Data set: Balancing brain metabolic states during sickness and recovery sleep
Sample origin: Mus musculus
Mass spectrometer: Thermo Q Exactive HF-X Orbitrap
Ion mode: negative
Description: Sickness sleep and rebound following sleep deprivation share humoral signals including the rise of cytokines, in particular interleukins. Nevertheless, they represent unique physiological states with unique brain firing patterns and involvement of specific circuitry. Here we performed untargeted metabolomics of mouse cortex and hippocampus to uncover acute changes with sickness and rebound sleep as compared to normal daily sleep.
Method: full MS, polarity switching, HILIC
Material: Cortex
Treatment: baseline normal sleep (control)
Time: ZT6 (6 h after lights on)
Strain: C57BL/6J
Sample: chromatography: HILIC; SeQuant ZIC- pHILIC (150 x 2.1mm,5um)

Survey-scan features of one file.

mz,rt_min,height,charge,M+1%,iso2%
76.970,7.16,9.3e5,-,-,-
336.898,7.16,5.2e5,1,25,-
138.020,7.18,3.9e6,-,-,-
95.980,7.18,1.1e6,-,-,-
111.020,7.18,9.0e5,-,-,-
96.977,7.18,6.6e5,-,-,-
333.095,7.18,6.3e5,1,11,-
106.041,7.18,4.8e5,-,-,-
151.061,7.20,1.2e6,1,7,-
85.029,7.20,9.1e5,1,7,-
152.996,7.20,5.4e5,-,-,-
94.990,7.20,4.6e5,-,-,-
147.030,7.22,3.0e6,-,-,-
129.092,7.22,2.7e6,-,-,-
87.009,7.22,1.8e6,-,-,-
101.024,7.22,9.6e5,-,-,-
377.142,7.22,3.4e5,-,-,-
121.029,7.24,4.6e6,-,-,-
101.061,7.24,4.4e6,-,-,-
287.052,7.24,1.6e6,1,9,-
111.020,7.24,9.8e5,-,-,-
209.030,7.25,9.8e5,-,-,-
239.004,7.25,4.9e5,-,-,-
93.035,7.27,4.4e6,-,-,-
316.981,7.27,5.5e5,-,-,-
156.946,7.27,5.3e5,-,-,-
139.984,7.31,7.5e5,-,-,-
114.056,7.33,3.1e6,1,5,-
174.957,7.33,1.9e6,-,-,-
112.052,7.33,8.1e5,-,-,-
78.959,7.33,5.5e5,-,-,-
94.991,7.33,4.8e5,-,-,-
120.070,7.35,3.3e6,-,-,-
165.019,7.35,1.4e6,-,-,-
89.024,7.35,1.2e6,-,-,-
156.946,7.35,4.9e5,-,-,-
84.009,7.37,1.4e6,-,-,-
174.957,7.41,2.2e6,-,-,-
165.040,7.41,1.9e6,-,-,-
211.001,7.41,1.9e6,1,6,-
78.959,7.41,5.4e5,-,-,-
156.946,7.48,6.0e5,-,-,-
96.970,7.50,2.1e6,-,-,-
172.958,7.50,1.7e6,-,-,-
166.994,7.50,1.5e6,-,-,-
78.959,7.52,5.3e5,-,-,-
197.022,7.54,8.5e5,1,7,-
87.009,7.56,2.6e6,-,-,-
167.021,7.56,2.1e6,1,7,-
101.024,7.56,1.0e6,-,-,-
85.029,7.56,9.4e5,-,-,-
185.012,7.56,8.8e5,-,-,-
116.928,7.56,5.0e5,-,-,-
282.084,7.59,3.0e6,1,12,-
89.024,7.59,1.5e6,-,-,-
93.001,7.59,7.4e5,-,-,-
96.977,7.59,7.0e5,-,-,-
115.040,7.61,9.9e5,-,-,-
156.946,7.61,6.7e5,-,-,-
105.056,7.61,5.3e5,-,-,-
173.082,7.61,3.0e5,-,-,-
182.073,7.63,1.6e6,-,-,-
179.056,7.63,5.9e5,-,-,-
361.007,7.63,5.3e5,-,-,-
78.959,7.65,5.0e5,-,-,-
101.024,7.67,1.4e6,1,4,-
143.108,7.69,3.5e6,-,-,-
174.957,7.69,2.6e6,-,-,-
222.098,7.69,1.9e6,1,9,-
219.175,7.71,3.6e6,-,-,-
351.199,7.71,7.2e5,-,-,-
341.171,7.71,6.4e5,1,18,-
343.178,7.71,4.2e5,-,-,-
101.061,7.73,4.5e6,-,-,-
121.029,7.73,4.3e6,-,-,-
73.029,7.73,2.6e6,-,-,-
111.009,7.73,1.3e6,-,-,-
401.181,7.73,1.1e6,1,7,19
173.009,7.73,9.7e5,-,-,-
391.154,7.73,9.4e5,1,19,30
159.077,7.73,8.6e5,-,-,-
145.014,7.73,7.3e5,-,-,-
189.090,7.73,6.8e5,-,-,-
192.023,7.73,6.3e5,-,-,-
254.015,7.73,4.5e5,-,-,-
191.067,7.73,3.6e5,-,-,-
212.076,7.73,3.5e5,-,-,-
364.059,7.73,3.4e5,-,-,-
202.048,7.73,3.0e5,-,-,-
142.998,7.74,8.4e5,1,5,-
156.946,7.74,8.0e5,-,-,-
393.161,7.74,5.6e5,-,-,-
174.957,7.80,2.7e6,-,-,-
89.024,7.80,1.5e6,-,-,-
84.009,7.80,1.4e6,-,-,-
85.029,7.80,9.8e5,-,-,-
111.009,7.82,1.5e6,-,-,-
166.994,7.82,1.2e6,-,-,-
121.029,7.84,4.5e6,-,-,-
182.964,7.84,7.7e5,-,-,-
